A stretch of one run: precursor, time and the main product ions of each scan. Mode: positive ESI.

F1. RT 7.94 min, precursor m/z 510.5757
117.095 69
127.117 71
134.073 89
167.068 75
195.102 69
197.089 72
207.060 64
215.021 80
222.863 75
232.108 65
257.166 64
266.134 75
282.311 89
296.186 64
427.313 81
450.287 100
492.548 95
508.303 92

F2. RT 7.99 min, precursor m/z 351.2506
95.086 48
107.054 34
123.123 59
187.118 37
195.133 40
196.072 32
209.193 34
217.054 36
227.069 35
241.155 35
291.124 54
306.147 44
317.275 38
335.298 54
337.220 62
337.252 49
343.195 36
349.204 100

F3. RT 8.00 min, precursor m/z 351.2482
133.099 19
141.070 19
143.084 23
157.066 22
163.150 20
185.090 21
192.213 20
215.117 19
233.084 21
263.111 23
277.117 22
325.291 25
333.193 32
335.198 21
335.285 45
336.301 26
349.169 24
349.210 100

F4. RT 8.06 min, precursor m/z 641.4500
97.102 40
127.077 33
148.083 30
186.132 58
226.957 31
244.165 32
253.137 37
280.120 34
282.278 100
292.188 36
306.181 32
307.185 31
351.232 34
376.342 39
381.271 41
477.013 33
490.442 34
639.416 49

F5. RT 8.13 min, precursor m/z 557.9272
133.062 69
198.985 70
206.097 61
223.135 69
234.250 81
249.101 96
337.167 69
337.222 72
357.146 60
367.234 72
371.662 61
378.272 61
380.287 76
381.091 61
421.276 86
501.336 94
555.252 100
555.403 90

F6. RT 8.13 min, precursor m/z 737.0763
125.023 13
224.133 12
335.220 19
369.249 14
375.236 28
376.321 43
377.267 15
377.323 16
379.283 15
381.274 100
382.277 32
420.283 12
421.257 90
422.259 48
429.292 18
527.681 13
558.814 14
571.409 13

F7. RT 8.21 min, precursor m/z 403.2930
107.090 31
119.086 32
121.096 33
125.099 32
126.063 31
127.072 33
157.103 50
159.122 35
166.022 31
198.110 35
229.122 33
291.240 33
313.193 33
347.181 33
363.291 100
369.205 33
385.274 77
401.269 42

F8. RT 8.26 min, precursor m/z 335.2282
74.946 42
107.086 44
129.068 73
131.090 43
145.101 40
153.063 38
155.084 65
157.101 40
168.032 77
171.121 100
172.164 48
185.134 55
200.969 44
223.107 53
224.128 72
253.100 40
275.158 50
296.316 41

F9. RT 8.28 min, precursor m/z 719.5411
121.098 20
131.085 18
212.101 23
255.229 19
286.185 23
335.220 100
336.220 16
345.203 20
351.187 16
363.228 18
367.225 16
373.684 17
403.293 26
407.289 46
420.336 16
476.797 18
680.237 17
716.419 25

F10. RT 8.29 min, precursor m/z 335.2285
107.087 65
119.085 50
137.099 53
143.090 52
145.103 83
149.023 89
149.137 51
155.087 100
171.110 53
184.114 54
195.088 65
203.114 54
220.100 48
221.087 52
236.070 60
241.084 56
277.137 55
316.185 54

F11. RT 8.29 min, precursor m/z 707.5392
164.021 4
203.063 3
207.105 3
216.919 3
282.343 3
319.253 3
334.324 4
335.220 100
336.224 25
337.230 4
354.804 4
393.303 3
394.065 5
395.291 24
396.290 11
551.365 4
647.346 3
671.968 3

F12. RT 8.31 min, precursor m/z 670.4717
137.092 34
164.084 30
166.092 38
175.112 34
186.123 31
208.128 34
215.147 100
229.089 32
229.137 36
244.155 30
245.168 31
273.192 32
291.176 32
299.198 38
433.747 34
474.791 32
523.065 32
668.548 31

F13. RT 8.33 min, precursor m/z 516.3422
137.062 19
174.128 15
202.120 23
213.079 22
230.114 23
248.129 100
249.131 50
266.137 62
288.122 16
317.168 17
344.184 56
345.188 30
400.238 23
404.204 49
405.238 20
456.306 80
457.314 37
460.292 17

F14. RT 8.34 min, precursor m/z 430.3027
128.116 69
149.137 89
165.052 78
193.133 78
209.131 69
222.109 72
224.059 69
233.101 69
240.142 74
294.254 74
301.726 69
318.166 100
319.173 72
331.103 69
335.244 83
346.218 69
389.259 78
428.322 74

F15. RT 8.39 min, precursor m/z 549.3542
79.962 32
123.040 35
207.069 36
225.077 58
245.112 38
258.151 34
276.161 80
304.151 49
323.259 33
325.081 65
336.226 38
371.239 36
377.194 65
378.229 51
418.290 34
438.223 46
489.331 100
547.357 40

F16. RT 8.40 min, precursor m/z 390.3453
103.053 53
119.085 85
123.115 66
129.075 70
142.076 66
144.043 57
145.103 97
149.095 62
173.137 49
181.101 96
184.116 55
194.055 57
263.130 55
273.026 49
335.190 66
352.255 60
375.174 49
388.240 100

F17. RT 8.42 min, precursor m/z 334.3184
93.074 35
95.081 28
131.088 30
132.084 29
152.117 27
169.101 29
179.060 33
194.979 34
197.133 30
209.088 38
219.208 27
224.115 33
230.141 27
271.083 34
277.146 25
313.205 51
315.243 26
332.330 100

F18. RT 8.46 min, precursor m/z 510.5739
135.122 40
151.146 42
164.069 40
235.141 43
248.127 71
258.275 94
272.881 41
282.316 100
282.914 40
284.144 65
325.369 44
327.149 49
427.361 40
492.550 51
493.543 76
507.362 42
508.347 84
508.438 41

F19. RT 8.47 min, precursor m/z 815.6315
112.019 9
180.103 8
184.077 10
221.170 13
250.183 10
251.181 8
266.171 10
377.237 10
406.289 10
419.267 8
429.132 10
430.292 100
431.295 30
432.290 14
433.361 11
435.267 8
516.344 8
759.516 10

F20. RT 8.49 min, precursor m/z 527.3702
72.921 9
122.103 10
123.041 10
134.062 14
151.074 19
161.058 23
179.069 26
189.054 16
193.146 9
207.065 41
225.076 100
226.076 13
227.084 9
264.125 10
441.367 11
492.242 9
524.467 9
525.585 16

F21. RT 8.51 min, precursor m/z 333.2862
91.053 27
107.083 48
109.062 43
109.101 31
112.084 29
121.101 100
129.071 29
134.106 31
135.120 56
142.083 33
149.134 32
175.140 27
221.154 33
224.128 71
231.217 27
273.141 27
295.187 29
331.206 67

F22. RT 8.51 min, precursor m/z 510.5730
111.109 21
119.046 24
202.121 46
220.132 32
230.120 21
243.820 21
248.131 92
249.129 21
254.139 21
254.285 39
258.280 21
282.312 32
286.312 31
377.243 21
402.273 21
492.549 100
494.276 22
508.583 31

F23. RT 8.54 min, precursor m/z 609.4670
135.115 45
147.116 33
157.103 45
171.100 51
171.128 35
176.148 36
251.089 100
259.177 34
269.100 34
278.140 51
283.061 32
290.279 37
295.234 33
307.224 45
333.244 47
409.305 34
539.298 33
548.348 47

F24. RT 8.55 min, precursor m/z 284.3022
97.065 41
102.092 49
109.106 63
116.111 100
119.078 46
130.121 92
138.130 44
159.047 38
165.052 42
184.113 35
185.013 35
186.125 45
191.179 36
223.118 42
224.139 44
239.162 42
240.265 40
257.188 35

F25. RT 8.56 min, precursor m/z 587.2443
165.098 45
205.172 47
263.124 56
294.151 42
335.201 62
364.294 44
400.778 43
421.253 100
422.260 68
484.233 43
511.212 46
527.203 84
528.223 77
543.237 54
544.241 43
583.851 43
585.382 64
585.440 43

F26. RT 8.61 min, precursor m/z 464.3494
121.102 39
123.082 36
125.024 51
131.086 40
143.087 45
149.092 36
163.116 37
208.134 60
209.129 35
236.161 61
237.117 35
238.139 43
250.144 100
254.174 38
278.144 55
296.156 37
306.212 70
461.368 47

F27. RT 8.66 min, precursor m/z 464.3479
46.002 28
107.961 28
123.053 29
149.096 43
151.146 50
152.112 28
181.133 34
190.123 51
210.122 29
224.091 31
250.141 100
251.163 29
306.206 35
352.213 44
448.308 32
461.325 44
462.278 28
464.343 57

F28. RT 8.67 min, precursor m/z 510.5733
139.077 19
157.023 22
213.064 19
247.060 19
251.146 19
251.241 20
254.285 54
258.284 59
277.162 21
282.314 100
286.308 61
287.313 30
378.338 20
478.327 23
492.552 53
493.555 51
494.561 23
507.323 45

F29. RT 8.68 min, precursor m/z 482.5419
123.037 39
137.035 42
137.131 43
138.929 39
151.156 40
169.091 43
181.122 39
226.098 45
237.086 44
254.281 61
261.154 49
275.075 47
291.148 44
296.329 40
299.717 49
353.177 46
464.515 100
465.520 46

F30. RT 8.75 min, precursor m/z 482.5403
104.109 68
109.104 53
125.095 58
137.059 64
137.094 53
149.132 92
163.141 62
194.077 71
211.154 78
226.252 68
240.268 61
247.132 58
254.284 78
257.070 53
281.076 66
308.166 64
331.947 58
480.517 100

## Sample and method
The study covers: Acropora, Porites
Acquired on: maXis
Extract: 70% methanol
Material: coral or algae tissue disc
Transect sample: E
Method: maXis qTOF positive mode
Setting: Flint island
Data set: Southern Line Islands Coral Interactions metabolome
